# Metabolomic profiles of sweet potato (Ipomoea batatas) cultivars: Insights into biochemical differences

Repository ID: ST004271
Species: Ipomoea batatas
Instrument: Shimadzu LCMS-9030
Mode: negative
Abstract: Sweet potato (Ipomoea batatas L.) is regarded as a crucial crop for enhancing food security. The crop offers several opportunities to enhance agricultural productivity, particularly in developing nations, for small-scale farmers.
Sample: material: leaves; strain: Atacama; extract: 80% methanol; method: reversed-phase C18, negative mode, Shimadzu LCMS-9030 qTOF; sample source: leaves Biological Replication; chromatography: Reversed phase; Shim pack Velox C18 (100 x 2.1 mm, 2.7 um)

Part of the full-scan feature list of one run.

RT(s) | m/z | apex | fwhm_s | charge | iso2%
432 | 555.3104 | 1.1e3 | 4 | - | -
433 | 399.2758 | 4.3e3 | 5 | 1 | -
433 | 717.1878 | 2.6e3 | 18 | - | -
433 | 637.2278 | 1.9e3 | 10 | - | -
433 | 376.1870 | 1.3e3 | 5 | - | -
433 | 747.1863 | 1.2e3 | 7 | - | -
434 | 574.5886 | 1.1e3 | 2 | - | -
434 | 389.2470 | 3.9e3 | 6 | - | -
434 | 594.3834 | 1.1e3 | 2 | - | -
434 | 391.2472 | 1.7e3 | 7 | - | -
434 | 576.8819 | 1.3e3 | 2 | - | -
434 | 299.2596 | 1.1e3 | 6 | - | -
434 | 732.2067 | 1.8e3 | 18 | - | -
434 | 593.1808 | 1.4e3 | 2 | - | -
435 | 593.1565 | 1.8e3 | 2 | - | -
435 | 647.2615 | 4.4e3 | 27 | - | -
435 | 576.9080 | 1.7e3 | 4 | - | -
435 | 478.2947 | 1.1e3 | 7 | - | -
435 | 713.2453 | 4.5e3 | 16 | 1 | -
435 | 271.2280 | 2.2e3 | 5 | - | -
435 | 574.3086 | 1.4e3 | 2 | - | -
435 | 580.9711 | 1.3e3 | 4 | 1 | -
435 | 635.2287 | 4.0e3 | 13 | - | -
435 | 579.2124 | 2.3e3 | 3 | - | -
435 | 578.4770 | 1.9e3 | 1 | - | -
435 | 576.9673 | 1.7e3 | 1 | - | -
436 | 554.2737 | 4.0e3 | 13 | - | -
436 | 731.2038 | 3.8e3 | 18 | - | -
436 | 574.7015 | 1.6e3 | 2 | 3 | -
436 | 781.2327 | 1.5e3 | 13 | - | -
436 | 576.7603 | 1.2e3 | 3 | - | -
436 | 574.9433 | 1.1e3 | 2 | - | -
436 | 580.9525 | 1.1e3 | 3 | - | -
436 | 576.8954 | 1.3e3 | 3 | - | -
436 | 576.5918 | 1.1e3 | 1 | - | -
436 | 579.8297 | 1.7e3 | 3 | - | -
436 | 733.2023 | 1.1e3 | 11 | - | -
436 | 574.3177 | 1.3e3 | 3 | - | -
437 | 579.9149 | 2.5e3 | 2 | - | -
437 | 579.2167 | 1.3e3 | 1 | - | -
437 | 555.2720 | 1.9e3 | 10 | - | -
437 | 576.1857 | 1.4e3 | 2 | - | -
438 | 576.2015 | 1.4e3 | 1 | - | -
438 | 577.7081 | 2.1e3 | 3 | - | -
438 | 569.2743 | 1.3e3 | 9 | - | -
438 | 503.2427 | 2.9e3 | 9 | 1 | -
438 | 574.1886 | 2.2e3 | 7 | - | -
438 | 575.1915 | 1.7e3 | 4 | - | -
438 | 648.2610 | 1.3e3 | 23 | - | -
438 | 579.8780 | 1.8e3 | 2 | - | -
438 | 805.2063 | 1.5e3 | 4 | 1 | 44
438 | 661.2308 | 1.2e3 | 1 | - | -
439 | 945.4647 | 2.1e3 | 8 | - | -
439 | 579.8881 | 2.1e3 | 6 | - | -
439 | 877.4777 | 4.1e3 | 6 | 1 | -
439 | 406.1461 | 3.5e3 | 8 | - | -
439 | 492.0921 | 2.2e3 | 7 | 1 | -
439 | 911.4185 | 1.2e3 | 4 | 1 | -
439 | 543.2550 | 1.8e3 | 9 | - | -
439 | 553.3167 | 1.3e3 | 3 | 1 | 48
439 | 577.8330 | 2.9e3 | 5 | - | -
439 | 422.1424 | 1.8e3 | 7 | - | -
439 | 576.1899 | 1.2e3 | 1 | - | -
439 | 144.9231 | 2.1e3 | 9 | - | -
439 | 577.7213 | 1.7e3 | 1 | - | -
439 | 951.4790 | 1.3e3 | 4 | - | -
439 | 450.1721 | 1.3e3 | 12 | - | -
439 | 636.3719 | 1.2e3 | 6 | - | -
439 | 621.2558 | 1.2e3 | 2 | - | -
440 | 610.2391 | 1.4e3 | 6 | - | -
440 | 683.3956 | 1.1e3 | 3 | - | -
440 | 323.2230 | 3.7e3 | 8 | - | -
440 | 889.5887 | 2.7e3 | 6 | 1 | 52
440 | 659.3659 | 2.3e3 | 7 | 1 | -
440 | 655.3674 | 2.1e3 | 6 | 1 | -
440 | 434.1091 | 1.6e3 | 4 | - | -
440 | 654.3628 | 1.4e3 | 4 | - | -
440 | 414.1967 | 1.3e3 | 6 | - | -
440 | 682.3931 | 1.3e3 | 10 | - | -
440 | 456.1337 | 1.1e3 | 6 | - | -
440 | 657.3689 | 4.9e3 | 8 | - | -
440 | 425.2703 | 2.3e3 | 5 | - | -
440 | 423.1472 | 1.9e3 | 8 | - | -
440 | 952.4829 | 1.3e3 | 4 | 1 | -
440 | 515.1999 | 3.6e3 | 21 | - | -
440 | 375.1488 | 1.3e3 | 6 | - | -
441 | 578.2196 | 2.2e3 | 1 | - | -
441 | 481.1807 | 1.7e3 | 9 | - | -
441 | 578.8516 | 1.6e3 | 6 | - | -
441 | 281.1629 | 1.2e3 | 3 | - | -
441 | 413.1929 | 5.0e3 | 8 | - | -
441 | 578.9618 | 3.5e3 | 2 | - | -
441 | 407.1485 | 1.3e3 | 7 | - | -
441 | 658.3714 | 2.2e3 | 7 | - | -
441 | 578.0057 | 1.5e3 | 3 | - | -
441 | 399.1171 | 1.3e3 | 7 | - | -
441 | 567.3508 | 4.0e3 | 16 | - | -
441 | 379.1491 | 2.7e3 | 6 | - | -
442 | 277.1854 | 1.6e3 | 2 | - | -
442 | 346.2086 | 2.7e3 | 8 | - | -
442 | 946.4744 | 1.5e3 | 8 | - | -
442 | 725.3564 | 1.1e3 | 8 | - | -
442 | 593.1901 | 1.1e3 | 2 | - | -
442 | 645.4126 | 2.6e3 | 8 | 1 | -
442 | 464.1513 | 1.2e3 | 12 | - | -
442 | 577.9369 | 1.2e3 | 2 | - | -
442 | 713.4005 | 1.1e3 | 8 | - | -
443 | 577.0874 | 4.7e3 | 2 | 1 | -
443 | 277.1540 | 2.7e3 | 5 | - | -
443 | 578.4250 | 2.2e3 | 6 | - | -
443 | 281.1613 | 1.4e3 | 4 | - | -
443 | 798.5672 | 1.2e3 | 6 | - | -
443 | 579.9146 | 1.1e3 | 2 | - | -
443 | 578.1864 | 1.7e3 | 2 | - | -
443 | 661.2619 | 4.9e3 | 10 | 1 | -
443 | 506.3262 | 4.4e3 | 7 | - | -
443 | 948.4832 | 1.1e3 | 8 | - | -
444 | 578.0563 | 1.4e3 | 1 | - | -
444 | 573.2456 | 2.6e3 | 9 | - | -
444 | 540.3319 | 1.8e3 | 8 | - | -
444 | 507.3291 | 1.6e3 | 6 | - | -
444 | 427.1447 | 1.1e3 | 14 | - | -
444 | 507.2643 | 2.3e3 | 9 | - | -
444 | 938.4555 | 1.3e3 | 7 | - | -
444 | 567.1963 | 1.2e3 | 9 | - | -
445 | 578.1534 | 2.5e3 | 1 | - | -
445 | 549.2841 | 1.1e3 | 15 | - | -
445 | 327.2543 | 1.9e3 | 8 | 1 | -
445 | 936.4539 | 1.2e3 | 4 | - | -
445 | 900.4812 | 1.7e3 | 7 | - | -
445 | 902.4794 | 1.6e3 | 6 | - | -
445 | 688.4938 | 1.4e3 | 24 | 1 | -
445 | 277.1802 | 1.1e3 | 1 | - | -
446 | 578.4240 | 1.4e3 | 2 | - | -
446 | 425.1487 | 2.6e3 | 15 | 1 | -
446 | 727.4134 | 2.2e3 | 6 | 1 | -
447 | 297.2434 | 1.4e3 | 6 | - | -
447 | 578.1040 | 1.7e3 | 1 | - | -
447 | 311.2017 | 1.6e3 | 15 | - | -
448 | 577.1582 | 3.9e3 | 2 | - | -
448 | 445.2271 | 1.5e3 | 9 | - | -
448 | 433.3406 | 1.3e3 | 10 | - | -
448 | 431.1482 | 1.1e3 | 6 | - | -
448 | 499.2686 | 3.3e3 | 7 | 1 | -
448 | 577.1150 | 1.8e3 | 3 | - | -
448 | 511.2087 | 1.8e3 | 8 | - | -
448 | 500.2122 | 1.5e3 | 10 | - | -
448 | 531.1466 | 1.4e3 | 10 | - | -
449 | 253.2175 | 4.5e3 | 6 | 1 | -
449 | 681.2974 | 1.6e3 | 4 | - | -
449 | 541.2697 | 1.1e3 | 5 | - | -
450 | 878.4072 | 4.4e3 | 11 | - | -
451 | 519.2735 | 2.3e3 | 10 | - | -
451 | 577.1640 | 1.1e3 | 2 | - | -
451 | 899.3855 | 1.3e3 | 6 | - | -
451 | 869.3754 | 1.5e3 | 19 | 1 | -
451 | 652.2929 | 1.1e3 | 8 | - | -
452 | 537.3876 | 1.8e3 | 13 | - | -
452 | 879.4104 | 1.7e3 | 9 | - | -
452 | 923.3971 | 1.1e3 | 5 | 1 | -
452 | 721.3668 | 1.2e3 | 21 | - | -
452 | 391.2590 | 1.5e3 | 5 | - | -
452 | 401.2924 | 1.1e3 | 4 | - | -
452 | 533.3341 | 1.6e3 | 4 | 1 | -
452 | 837.4493 | 1.6e3 | 5 | - | -
452 | 556.3180 | 1.1e3 | 16 | - | -
453 | 638.2723 | 1.2e3 | 9 | - | -
453 | 811.3005 | 1.2e3 | 5 | - | -
453 | 419.2212 | 4.4e3 | 8 | - | -
453 | 515.7020 | 2.2e3 | 20 | - | -
454 | 527.3029 | 1.9e3 | 5 | - | -
454 | 455.3171 | 1.5e3 | 4 | - | -
454 | 367.2647 | 2.8e3 | 6 | 1 | -
454 | 311.0918 | 1.4e3 | 4 | - | -
454 | 827.4216 | 1.2e3 | 5 | - | -
454 | 353.0882 | 1.4e3 | 30 | - | -
454 | 458.3755 | 2.6e3 | 8 | - | -
454 | 489.3628 | 2.4e3 | 11 | - | -
454 | 379.2855 | 3.0e3 | 6 | - | -
454 | 527.3474 | 1.8e3 | 8 | 1 | -
455 | 132.9230 | 3.5e3 | 12 | - | -
455 | 131.9442 | 1.3e3 | 13 | - | -
455 | 529.4630 | 1.2e3 | 13 | - | -
455 | 645.4156 | 1.2e3 | 11 | 1 | -
455 | 525.3579 | 2.0e3 | 22 | - | -
455 | 459.2314 | 1.7e3 | 5 | - | -
456 | 313.1673 | 3.8e3 | 15 | - | -
456 | 463.2473 | 2.9e3 | 13 | - | -
456 | 473.2315 | 1.4e3 | 4 | - | -
456 | 394.1822 | 1.6e3 | 7 | - | -
457 | 483.1958 | 1.7e3 | 6 | 1 | -
457 | 457.3174 | 1.3e3 | 6 | - | -
457 | 638.2559 | 1.2e3 | 2 | - | -
457 | 415.2085 | 4.4e3 | 6 | - | -
457 | 427.1643 | 2.9e3 | 9 | 1 | 51
457 | 381.1613 | 2.3e3 | 2 | - | -
457 | 112.9852 | 1.7e3 | 28 | - | -
457 | 663.3973 | 1.5e3 | 7 | 1 | -
457 | 580.4382 | 1.3e3 | 5 | - | -
457 | 101.9333 | 1.2e3 | 11 | - | -
457 | 649.4437 | 1.5e3 | 4 | - | -
457 | 895.6347 | 1.1e3 | 4 | 1 | -
457 | 400.1308 | 2.3e3 | 5 | - | -
457 | 434.1843 | 1.4e3 | 14 | - | -
457 | 425.1626 | 1.4e3 | 8 | - | -
457 | 595.1358 | 1.3e3 | 1 | 3 | -
458 | 661.4002 | 2.7e3 | 6 | 1 | -
458 | 581.4560 | 2.5e3 | 6 | 1 | -
458 | 399.1353 | 2.1e3 | 4 | - | -
458 | 583.2869 | 1.7e3 | 14 | - | -
458 | 595.1709 | 1.6e3 | 2 | - | -
458 | 377.1642 | 1.3e3 | 3 | - | -
458 | 881.5070 | 1.2e3 | 7 | 1 | -
458 | 254.2208 | 1.2e3 | 6 | - | -
458 | 659.3969 | 1.1e3 | 5 | - | -
458 | 408.1614 | 3.1e3 | 8 | 1 | -
458 | 424.1579 | 1.4e3 | 5 | - | -
458 | 580.1949 | 1.7e3 | 5 | - | -
458 | 580.8928 | 1.2e3 | 7 | - | -
459 | 452.1883 | 1.3e3 | 8 | - | -
459 | 648.2764 | 3.6e3 | 12 | 1 | -
459 | 325.2387 | 2.8e3 | 7 | - | -
459 | 715.2598 | 2.0e3 | 12 | - | -
459 | 321.2086 | 1.7e3 | 8 | - | -
459 | 827.2961 | 1.5e3 | 5 | 1 | -
459 | 580.1440 | 2.1e3 | 2 | - | -
459 | 596.8672 | 1.5e3 | 5 | - | -
459 | 651.2476 | 2.6e3 | 6 | 1 | -
459 | 595.7463 | 1.5e3 | 3 | - | -
459 | 592.2341 | 1.4e3 | 7 | 1 | -
459 | 597.0674 | 1.1e3 | 2 | - | -
459 | 595.8642 | 2.0e3 | 3 | - | -
459 | 275.1687 | 1.5e3 | 13 | - | -
459 | 579.8273 | 1.1e3 | 4 | - | -
460 | 580.1320 | 1.7e3 | 3 | - | -
460 | 595.7988 | 1.5e3 | 2 | - | -
460 | 581.1447 | 1.4e3 | 4 | - | -
460 | 596.8044 | 1.3e3 | 6 | - | -
460 | 596.9489 | 1.3e3 | 10 | - | -
460 | 381.2809 | 1.2e3 | 6 | - | -
460 | 596.9780 | 1.1e3 | 7 | - | -
460 | 597.0078 | 1.8e3 | 1 | 1 | -
461 | 897.5123 | 1.5e3 | 6 | - | -
461 | 580.1184 | 1.3e3 | 4 | - | -
461 | 653.2494 | 1.9e3 | 10 | - | -
461 | 473.3073 | 1.8e3 | 6 | 1 | -
461 | 579.8457 | 1.5e3 | 3 | - | -
461 | 596.0911 | 1.2e3 | 3 | - | -
461 | 595.9680 | 1.5e3 | 2 | - | -
461 | 579.1667 | 4.9e3 | 5 | 1 | -
461 | 464.2506 | 1.1e3 | 11 | - | -
462 | 579.1338 | 4.3e3 | 1 | - | -
462 | 580.1448 | 1.7e3 | 1 | - | -
462 | 731.2647 | 2.3e3 | 12 | - | -
462 | 596.1147 | 1.7e3 | 2 | - | -
462 | 596.8969 | 1.3e3 | 4 | - | -
462 | 596.1518 | 1.9e3 | 2 | - | -
463 | 716.3748 | 2.4e3 | 8 | - | -
464 | 695.2154 | 1.9e3 | 11 | - | -
464 | 475.2630 | 1.7e3 | 8 | - | -
465 | 580.1909 | 1.3e3 | 2 | - | -
465 | 267.2330 | 1.3e3 | 4 | - | -
465 | 735.2100 | 1.1e3 | 7 | - | -
465 | 595.1999 | 3.5e3 | 2 | - | -
465 | 596.0051 | 1.4e3 | 2 | - | -
465 | 533.2896 | 1.3e3 | 8 | - | -
465 | 580.1842 | 1.5e3 | 2 | - | -
466 | 536.3890 | 3.8e3 | 11 | - | -
466 | 733.2189 | 1.3e3 | 10 | - | -
466 | 549.4022 | 1.7e3 | 12 | 1 | -
466 | 567.2857 | 2.5e3 | 7 | - | -
466 | 580.1446 | 2.5e3 | 3 | - | -
466 | 596.2377 | 1.4e3 | 2 | - | -
466 | 749.2231 | 1.2e3 | 10 | - | -
467 | 377.2734 | 3.3e3 | 8 | - | -
467 | 623.2524 | 2.1e3 | 4 | - | -
467 | 595.8914 | 1.5e3 | 1 | - | -
467 | 409.3121 | 1.1e3 | 14 | - | -
467 | 595.4671 | 1.2e3 | 8 | - | -
467 | 765.4453 | 1.5e3 | 3 | 1 | -
467 | 485.3308 | 1.1e3 | 5 | - | -
467 | 886.4846 | 1.2e3 | 5 | - | -
468 | 851.5222 | 1.2e3 | 19 | - | -
468 | 884.4857 | 1.1e3 | 5 | - | -
468 | 299.2595 | 1.5e3 | 3 | - | -
468 | 440.2506 | 1.4e3 | 6 | - | -
469 | 595.8286 | 1.3e3 | 2 | - | -
469 | 439.2472 | 5.0e3 | 7 | - | -
470 | 544.2667 | 3.4e3 | 4 | - | -
470 | 485.2792 | 3.0e3 | 10 | - | -
470 | 501.2243 | 2.8e3 | 6 | - | -
470 | 575.2609 | 1.8e3 | 5 | - | -
470 | 323.1901 | 2.7e3 | 9 | - | -
470 | 403.1638 | 2.2e3 | 3 | - | -
470 | 613.3990 | 1.6e3 | 4 | - | -
470 | 395.2208 | 1.2e3 | 5 | - | -
470 | 902.4680 | 1.2e3 | 7 | - | -
470 | 595.1762 | 2.1e3 | 2 | - | -
470 | 545.2699 | 1.3e3 | 4 | - | -
470 | 442.1692 | 1.1e3 | 2 | - | -
470 | 503.1954 | 2.8e3 | 8 | - | -
470 | 585.1555 | 1.6e3 | 8 | - | -
470 | 791.4477 | 1.1e3 | 3 | - | -
471 | 581.2106 | 4.1e3 | 4 | 1 | -
471 | 374.1327 | 3.6e3 | 4 | 1 | 43
471 | 944.5064 | 2.6e3 | 6 | 1 | -
471 | 323.2209 | 2.1e3 | 4 | 1 | -
471 | 356.1623 | 2.1e3 | 4 | 1 | -
471 | 384.1616 | 2.0e3 | 6 | 1 | -
471 | 256.2364 | 4.7e3 | 5 | - | -
471 | 594.3966 | 3.2e3 | 3 | 1 | 28
471 | 515.2301 | 1.7e3 | 7 | - | -
471 | 442.1641 | 1.6e3 | 3 | - | -
471 | 470.1075 | 1.1e3 | 6 | 1 | -
471 | 355.1586 | 4.7e3 | 5 | - | -
471 | 599.1709 | 4.1e3 | 7 | - | -
471 | 509.2796 | 2.5e3 | 10 | - | -
471 | 446.9199 | 1.3e3 | 11 | - | -
471 | 301.2386 | 1.3e3 | 4 | - | -
471 | 391.2077 | 1.1e3 | 4 | - | -
471 | 597.1777 | 1.1e3 | 8 | - | -
471 | 975.4989 | 1.8e3 | 5 | - | -
471 | 530.2127 | 1.5e3 | 5 | - | -
471 | 787.3534 | 1.1e3 | 8 | - | -
472 | 901.4631 | 2.2e3 | 7 | - | -
472 | 529.3061 | 1.3e3 | 10 | - | -
472 | 447.7574 | 1.2e3 | 11 | - | -
472 | 784.4019 | 1.1e3 | 6 | - | -
472 | 580.1320 | 1.5e3 | 8 | - | -
472 | 723.4590 | 1.3e3 | 5 | - | -
472 | 435.2427 | 2.9e3 | 9 | - | -
472 | 981.4495 | 1.5e3 | 7 | 1 | -
472 | 200.8586 | 1.3e3 | 6 | - | -
472 | 443.5450 | 1.1e3 | 2 | - | -
473 | 446.6272 | 3.1e3 | 15 | - | -
473 | 447.6694 | 2.1e3 | 14 | 2 | -
473 | 443.1647 | 1.7e3 | 1 | - | -
473 | 443.3058 | 1.7e3 | 2 | - | -
473 | 505.1934 | 1.1e3 | 8 | - | -
473 | 443.1057 | 1.1e3 | 2 | - | -
473 | 566.1350 | 3.8e3 | 13 | - | -
473 | 446.8036 | 3.3e3 | 15 | - | -
473 | 600.1655 | 2.3e3 | 13 | - | -
473 | 447.3321 | 1.5e3 | 2 | - | -
473 | 443.4088 | 1.4e3 | 1 | - | -
473 | 533.1622 | 1.4e3 | 13 | - | -
473 | 278.2209 | 3.1e3 | 15 | - | -
473 | 446.5470 | 2.7e3 | 15 | - | -
473 | 548.1676 | 2.6e3 | 11 | - | -
473 | 447.1734 | 2.1e3 | 15 | - | -
473 | 881.4876 | 1.4e3 | 7 | - | -
473 | 479.2887 | 1.1e3 | 7 | - | -
474 | 445.6043 | 4.8e3 | 10 | - | -
474 | 544.1607 | 3.1e3 | 13 | - | -
474 | 916.4981 | 1.7e3 | 6 | - | -
474 | 595.1717 | 1.4e3 | 2 | - | -
474 | 448.5405 | 1.2e3 | 13 | - | -
474 | 446.4684 | 1.1e3 | 3 | - | -
474 | 950.4879 | 4.9e3 | 6 | 1 | -
474 | 445.9014 | 4.8e3 | 14 | - | -
474 | 528.1594 | 4.8e3 | 12 | 1 | -
474 | 565.1390 | 3.3e3 | 12 | - | -
474 | 481.7335 | 1.6e3 | 3 | - | -
474 | 567.1373 | 1.4e3 | 13 | - | -
474 | 961.3656 | 1.2e3 | 14 | - | -
474 | 442.3496 | 1.2e3 | 1 | - | -
474 | 447.8816 | 1.1e3 | 10 | - | -
474 | 446.8674 | 2.1e3 | 11 | 3 | -
474 | 853.4662 | 1.7e3 | 10 | 1 | -
474 | 442.1676 | 1.5e3 | 4 | - | -
474 | 447.8418 | 1.1e3 | 10 | - | -
474 | 448.1497 | 1.1e3 | 15 | 3 | -
474 | 986.5100 | 1.1e3 | 5 | - | -
474 | 446.4948 | 2.8e3 | 16 | - | -
474 | 447.6933 | 2.4e3 | 14 | - | -
474 | 447.0356 | 2.2e3 | 15 | - | -
474 | 579.1914 | 2.1e3 | 8 | - | -
474 | 447.7266 | 2.0e3 | 4 | - | -
474 | 446.5718 | 3.5e3 | 16 | - | -
474 | 577.2065 | 2.6e3 | 9 | - | -
474 | 974.4043 | 2.5e3 | 9 | 1 | 41
474 | 447.4976 | 1.7e3 | 15 | - | -
474 | 481.8029 | 1.4e3 | 3 | - | -
474 | 447.7835 | 1.4e3 | 17 | - | -
474 | 543.2144 | 1.2e3 | 11 | - | -
474 | 482.6457 | 1.2e3 | 4 | - | -
475 | 446.6723 | 4.1e3 | 16 | - | -
475 | 447.1459 | 2.7e3 | 10 | - | -
475 | 583.1868 | 2.4e3 | 9 | - | -
475 | 985.5068 | 1.9e3 | 6 | - | -
475 | 445.5552 | 1.8e3 | 5 | - | -
475 | 894.4909 | 1.4e3 | 8 | - | -
475 | 443.5018 | 1.4e3 | 4 | - | -
475 | 443.5578 | 1.2e3 | 5 | - | -
475 | 449.2542 | 1.5e3 | 10 | - | -
475 | 444.8984 | 1.3e3 | 1 | - | -
475 | 447.9825 | 1.3e3 | 15 | - | -
475 | 481.7179 | 1.3e3 | 2 | - | -
475 | 448.5936 | 1.1e3 | 16 | 3 | -
475 | 963.5237 | 4.6e3 | 6 | 1 | -
